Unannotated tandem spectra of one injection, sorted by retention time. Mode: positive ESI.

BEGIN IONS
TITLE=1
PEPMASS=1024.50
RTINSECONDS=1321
505.334 465
521.419 407
561.409 625
577.387 679
578.402 476
1002.690 999
1003.693 494
1005.690 551
1006.644 433
1009.609 584
1011.567 479
1012.603 552
1014.147 417
1014.591 433
1015.607 449
1016.474 406
1019.619 708
1021.678 420
END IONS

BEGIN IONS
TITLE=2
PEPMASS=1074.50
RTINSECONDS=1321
533.371 250
543.228 469
553.374 346
557.368 273
559.385 389
561.415 578
577.384 557
615.350 454
1051.656 258
1060.847 226
1061.657 385
1062.624 251
1064.662 378
1065.645 268
1066.670 328
1067.660 999
1068.658 437
1070.673 462
END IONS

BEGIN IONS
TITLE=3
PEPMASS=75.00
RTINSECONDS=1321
50.018 31
51.022 42
52.029 92
53.003 162
53.040 64
54.039 32
55.056 42
56.049 35
59.050 999
60.046 230
61.034 112
65.037 65
69.045 163
70.065 39
72.044 45
END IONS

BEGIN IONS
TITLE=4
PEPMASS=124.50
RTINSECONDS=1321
55.055 234
58.066 348
59.050 718
59.071 202
65.039 549
72.082 259
73.066 379
77.039 356
78.035 173
91.056 296
93.060 188
106.067 207
107.075 181
108.082 303
109.011 340
118.088 999
121.033 386
122.097 360
END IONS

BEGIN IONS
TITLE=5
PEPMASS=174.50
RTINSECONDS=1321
57.068 84
73.063 77
91.052 113
102.089 224
105.067 71
107.082 89
135.112 121
143.076 85
145.084 80
149.021 254
152.141 91
156.080 71
158.095 100
158.152 999
159.156 156
162.118 80
163.039 86
170.093 78
END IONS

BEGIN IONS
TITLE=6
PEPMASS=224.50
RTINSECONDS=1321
67.054 239
81.069 351
93.069 366
95.084 435
119.086 219
121.099 294
131.087 285
133.100 217
135.115 339
145.098 275
149.024 999
149.096 220
163.147 333
205.161 891
207.173 232
217.108 313
219.174 234
220.179 257
END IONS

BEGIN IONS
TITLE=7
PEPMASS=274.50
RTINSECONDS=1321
57.069 94
67.054 51
71.084 65
81.069 59
95.084 63
119.083 32
121.029 43
121.100 39
149.022 999
150.026 102
158.153 163
205.083 60
251.197 39
256.297 81
263.233 46
265.251 33
270.277 792
271.280 205
END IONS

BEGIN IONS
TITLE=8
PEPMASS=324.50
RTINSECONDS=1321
81.069 135
95.086 147
121.101 145
133.099 122
139.113 134
147.083 112
185.117 294
239.239 230
241.185 197
270.280 172
279.241 117
297.276 133
312.364 718
313.276 999
313.366 140
314.279 212
315.257 328
319.291 196
END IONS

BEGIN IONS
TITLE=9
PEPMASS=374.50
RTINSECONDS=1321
81.069 276
95.084 321
149.022 999
265.250 309
319.290 551
336.323 375
337.311 531
339.283 367
340.355 339
353.261 394
354.333 769
355.072 313
355.337 391
357.291 507
361.297 371
363.309 583
369.346 645
370.351 350
END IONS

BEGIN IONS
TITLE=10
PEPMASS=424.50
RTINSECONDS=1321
149.023 265
171.138 999
375.322 209
384.079 210
385.311 220
387.326 666
388.331 203
389.337 278
401.339 303
403.340 477
405.339 699
406.335 280
411.326 519
413.338 363
415.338 304
417.338 401
419.321 204
421.334 309
END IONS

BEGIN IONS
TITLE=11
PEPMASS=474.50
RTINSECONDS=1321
205.158 359
223.168 999
279.231 365
377.339 322
395.349 434
411.325 366
413.337 398
415.354 323
429.339 409
431.352 645
447.346 883
449.362 488
457.366 350
461.364 329
463.347 360
465.361 427
467.373 492
469.326 652
END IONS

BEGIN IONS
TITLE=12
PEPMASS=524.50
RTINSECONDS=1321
281.247 200
391.357 399
467.385 291
483.383 201
485.398 374
501.392 672
502.398 302
503.406 976
504.412 447
505.330 330
507.346 198
513.353 190
515.372 260
517.388 339
519.403 491
520.406 232
521.418 999
522.423 581
END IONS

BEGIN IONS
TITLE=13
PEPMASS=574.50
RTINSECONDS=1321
279.231 294
519.399 134
521.419 280
539.431 177
550.629 131
551.370 349
552.373 169
553.385 390
554.389 169
555.349 331
557.361 509
558.365 204
559.382 530
559.457 195
560.393 210
561.410 999
562.415 388
563.424 249
END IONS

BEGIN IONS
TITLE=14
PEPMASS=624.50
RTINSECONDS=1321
279.229 395
601.388 680
601.497 402
603.405 999
603.527 392
604.411 459
605.418 880
606.421 434
607.449 805
609.460 578
610.181 414
611.452 444
613.424 541
615.448 518
617.452 638
619.399 669
620.430 411
621.413 565
END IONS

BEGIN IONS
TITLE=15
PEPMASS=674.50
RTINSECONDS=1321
184.073 804
650.450 540
651.454 999
652.462 544
653.450 454
655.431 224
657.417 247
659.416 508
661.413 443
662.420 238
663.446 828
664.453 466
665.436 440
666.446 231
667.405 282
669.422 206
671.417 358
672.525 437
END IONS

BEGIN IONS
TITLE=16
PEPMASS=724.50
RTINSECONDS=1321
184.072 999
185.075 118
680.437 100
701.559 682
702.559 347
703.451 83
703.569 348
704.569 143
705.485 89
709.469 119
713.482 99
714.479 118
715.460 132
716.548 290
717.556 133
718.553 83
719.542 220
722.502 80
END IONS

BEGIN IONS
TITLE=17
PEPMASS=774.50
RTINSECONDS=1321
184.073 343
185.076 60
737.455 79
738.459 38
751.551 34
753.518 37
754.529 38
756.550 57
757.579 67
758.566 999
759.569 617
760.572 231
761.574 86
765.522 34
766.558 47
767.551 76
768.538 35
770.514 54
END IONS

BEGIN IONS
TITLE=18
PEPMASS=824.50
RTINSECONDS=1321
184.072 432
575.499 234
761.458 180
801.542 178
803.511 185
804.548 439
805.566 245
806.565 999
807.568 561
808.578 654
809.584 414
810.591 236
813.572 209
817.548 198
818.539 188
820.524 981
821.525 651
822.539 464
END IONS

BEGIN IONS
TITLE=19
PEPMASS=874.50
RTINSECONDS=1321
298.990 215
575.499 654
576.506 335
599.505 425
601.517 474
603.530 365
851.547 468
852.547 361
853.557 388
854.561 241
857.514 417
858.513 296
859.519 269
861.556 286
866.579 241
870.609 999
871.608 629
874.488 756
END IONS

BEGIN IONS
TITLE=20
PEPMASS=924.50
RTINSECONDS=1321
625.509 237
627.535 183
900.511 162
901.510 424
902.512 224
902.577 145
903.544 173
904.552 140
909.552 124
911.442 289
912.464 167
913.596 133
914.637 999
915.633 602
916.640 206
921.503 141
922.501 131
924.501 225
END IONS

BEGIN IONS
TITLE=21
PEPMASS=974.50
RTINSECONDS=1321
307.262 133
507.284 247
523.254 436
524.263 150
531.345 156
533.375 135
543.232 221
561.412 191
954.632 231
955.613 239
957.616 195
957.672 132
958.663 999
959.657 568
960.668 258
963.485 173
964.481 163
968.651 151
END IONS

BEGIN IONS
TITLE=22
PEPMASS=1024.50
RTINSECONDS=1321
539.423 341
543.245 363
557.374 327
562.418 357
1000.675 625
1002.193 344
1002.703 999
1003.685 692
1004.666 918
1005.541 346
1006.664 707
1007.667 734
1008.574 704
1010.598 322
1011.568 613
1011.652 617
1012.596 667
1013.651 522
END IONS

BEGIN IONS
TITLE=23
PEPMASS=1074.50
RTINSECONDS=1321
539.431 315
543.227 445
557.360 330
561.422 550
577.390 417
615.345 445
619.438 286
1050.720 285
1054.701 375
1060.675 354
1062.628 366
1063.664 608
1064.634 355
1065.678 999
1066.656 333
1067.657 801
1068.677 578
1069.653 433
END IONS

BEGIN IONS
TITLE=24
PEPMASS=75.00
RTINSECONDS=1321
51.021 35
53.001 155
53.038 129
55.053 45
56.049 55
58.027 85
58.064 37
59.048 999
60.044 343
61.027 132
61.040 43
65.037 74
69.044 210
70.064 44
72.080 39
END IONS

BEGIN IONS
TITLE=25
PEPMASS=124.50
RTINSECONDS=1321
58.065 491
59.048 999
65.038 656
72.080 291
73.063 420
77.037 364
79.052 314
80.047 294
93.058 268
107.071 410
108.078 551
109.010 434
115.053 241
118.084 930
120.080 240
121.027 342
121.082 395
122.095 458
END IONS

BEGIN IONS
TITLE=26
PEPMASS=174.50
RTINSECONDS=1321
57.069 83
65.037 70
73.064 111
91.054 81
93.062 118
102.089 177
107.082 88
117.059 77
132.073 67
135.110 86
143.074 66
149.022 192
152.139 123
153.125 74
158.098 110
158.152 999
159.155 153
170.096 139
END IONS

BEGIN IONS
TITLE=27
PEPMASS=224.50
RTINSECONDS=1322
67.055 276
79.054 318
81.070 248
93.070 437
95.085 312
107.086 296
119.085 275
121.101 375
131.089 247
133.100 286
135.116 330
149.024 969
163.148 425
197.188 253
205.159 999
207.171 321
219.176 273
220.182 420
END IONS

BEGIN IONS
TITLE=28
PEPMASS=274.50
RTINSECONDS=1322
57.069 103
67.054 78
71.086 69
81.069 98
95.085 84
121.102 54
135.116 53
149.024 999
150.027 104
158.154 208
205.087 63
247.241 49
251.201 59
256.301 51
263.240 64
265.253 75
270.281 875
271.284 254
END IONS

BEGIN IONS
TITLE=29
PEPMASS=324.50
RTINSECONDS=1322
57.070 146
69.070 158
95.086 175
121.100 183
147.080 191
185.118 402
239.237 239
241.183 382
265.253 169
270.281 287
295.228 174
297.282 299
312.361 638
313.276 999
313.367 160
314.279 244
315.254 345
319.297 164
END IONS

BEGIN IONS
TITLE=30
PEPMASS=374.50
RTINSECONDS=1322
81.068 267
95.084 362
133.100 291
135.116 362
149.021 999
319.295 429
336.324 564
337.313 446
338.330 261
340.352 258
343.270 262
353.265 400
354.337 858
357.283 268
361.290 292
363.300 654
367.301 264
369.348 836
END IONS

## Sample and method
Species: Homo sapiens
Acquired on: TripleTOF 5600+
Material: serum
Method: SWATH positive mode
Clinical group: NASH with hepatocellular carcinoma
Study: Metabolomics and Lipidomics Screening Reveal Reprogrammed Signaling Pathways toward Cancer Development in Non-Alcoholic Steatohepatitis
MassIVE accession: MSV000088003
